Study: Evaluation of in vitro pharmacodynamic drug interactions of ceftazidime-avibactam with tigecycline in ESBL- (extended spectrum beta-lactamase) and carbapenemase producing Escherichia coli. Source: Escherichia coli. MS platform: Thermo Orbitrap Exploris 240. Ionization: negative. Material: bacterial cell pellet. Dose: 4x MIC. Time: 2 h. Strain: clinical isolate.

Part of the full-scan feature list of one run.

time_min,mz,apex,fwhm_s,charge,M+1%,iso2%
10.95,73.0296,4.1e5,3,-,-,-
10.95,127.0015,2.9e5,5,-,-,-
10.97,131.0352,3.9e5,33,-,-,-
10.97,83.0252,3.1e5,4,-,-,-
10.97,288.1204,1.9e5,7,1,17,-
10.99,155.0020,4.1e5,4,-,-,-
11.00,134.8949,4.6e5,6,-,-,-
11.01,73.0296,3.9e5,3,-,-,-
11.01,179.0384,1.4e5,4,-,-,-
11.02,127.0014,2.9e5,19,-,-,-
11.03,249.0553,4.0e5,6,1,9,5
11.03,132.8680,2.5e5,26,-,-,-
11.04,155.0019,4.3e5,9,-,-,-
11.05,276.0233,3.3e5,75,-,-,-
11.05,60.0181,1.0e5,4,-,-,-
11.07,73.0296,4.0e5,4,-,-,-
11.07,83.0252,3.1e5,11,-,-,-
11.12,134.8950,4.5e5,3,-,-,-
11.14,73.0296,4.0e5,5,-,-,-
11.15,61.0182,1.9e6,3,-,-,-
11.16,116.9287,4.1e5,26,-,-,-
11.20,208.9348,1.4e5,78,-,-,-
11.20,272.8834,1.3e5,25,-,-,-
11.21,160.0825,6.3e5,25,-,-,-
11.23,155.0019,4.7e5,6,-,-,-
11.24,73.0296,4.5e5,10,-,-,-
11.24,410.0622,1.1e5,11,-,-,-
11.24,657.1243,8.5e4,8,1,38,-
11.25,307.0747,4.0e5,6,-,-,-
11.25,89.0245,3.7e5,34,-,-,-
11.25,675.1214,1.7e5,7,1,32,-
11.25,444.0334,1.1e5,9,-,-,-
11.26,328.0588,9.6e5,10,1,12,6
11.26,635.1422,2.6e5,6,1,18,8
11.26,288.0663,1.2e5,6,-,-,-
11.26,76.5199,1.0e5,5,-,-,-
11.26,350.0409,7.9e4,11,-,-,-
11.27,653.1394,7.7e5,5,1,21,4
11.27,406.0025,6.4e5,4,1,17,8
11.27,272.0890,4.1e5,6,1,10,-
11.27,613.1602,3.3e5,4,1,25,11
11.27,344.0329,3.2e5,9,-,-,-
11.27,347.0532,1.6e5,7,-,-,-
11.27,693.1184,1.2e5,6,1,26,-
11.27,445.9816,9.7e4,4,-,-,-
11.27,325.9913,9.5e4,4,-,-,-
11.27,424.0337,7.5e4,4,-,-,-
11.28,245.1145,1.2e6,6,1,9,1
11.28,155.0019,5.1e5,4,-,-,-
11.28,187.0250,1.2e5,5,-,-,-
11.28,332.1467,9.1e4,6,-,-,-
11.28,697.1031,8.1e4,8,1,29,-
11.29,428.0594,3.8e5,9,1,14,-
11.30,309.1095,8.3e4,5,-,-,-
11.31,158.9120,2.8e5,2,-,-,-
11.31,179.0383,1.6e5,47,-,-,-
11.31,65.0146,1.5e5,14,-,-,-
11.33,167.8778,7.4e5,5,-,-,-
11.33,169.8774,6.8e5,5,-,-,-
11.33,160.9117,2.5e5,5,-,-,-
11.33,169.8749,2.4e5,6,-,-,-
11.33,171.8745,2.2e5,6,-,-,-
11.33,250.9818,8.4e4,6,-,-,-
11.33,125.9005,7.5e4,11,-,-,-
11.34,236.9530,3.6e5,43,-,-,-
11.34,123.9022,1.7e5,239,-,-,-
11.34,208.9348,1.6e5,7,-,-,-
11.35,127.0014,2.1e5,9,-,-,-
11.35,272.8834,1.6e5,6,-,-,-
11.35,278.0007,7.6e4,7,-,-,-
11.36,146.9661,9.8e5,6,-,-,-
11.36,235.9538,8.3e4,6,-,-,-
11.36,245.0600,7.4e4,5,-,-,-
11.37,155.0019,4.8e5,4,-,-,-
11.38,61.0182,2.0e6,5,-,-,-
11.40,231.0236,1.7e5,4,-,-,-
11.40,135.8950,1.6e5,14,-,-,-
11.41,134.8948,1.6e6,4,-,-,-
11.41,136.8918,4.7e5,16,-,-,-
11.41,83.0252,3.6e5,21,-,-,-
11.41,744.1047,2.0e5,5,1,29,-
11.41,65.0146,1.9e5,73,-,-,-
11.41,106.0412,1.2e5,3,-,-,-
11.41,698.0779,7.7e4,6,-,-,-
11.42,133.0144,2.8e5,4,-,-,-
11.42,194.9970,9.8e4,5,-,-,-
11.42,760.0784,7.5e4,6,1,37,-
11.43,662.6031,3.7e5,5,1,13,-
11.43,406.0025,2.3e5,4,1,12,-
11.43,601.0784,9.6e4,4,2,38,-
11.45,128.0354,8.4e5,2,-,-,-
11.45,73.5676,3.4e5,5,-,-,-
11.45,306.0404,2.3e5,8,1,12,-
11.45,309.0400,1.4e5,5,-,-,-
11.46,183.9709,1.3e6,4,-,-,-
11.47,809.1544,4.0e5,6,1,32,9
11.47,735.1100,2.8e5,6,2,45,-
11.48,158.9393,4.5e5,32,-,-,-
11.48,133.0144,3.7e5,14,-,-,-
11.48,201.9815,3.5e5,8,-,-,-
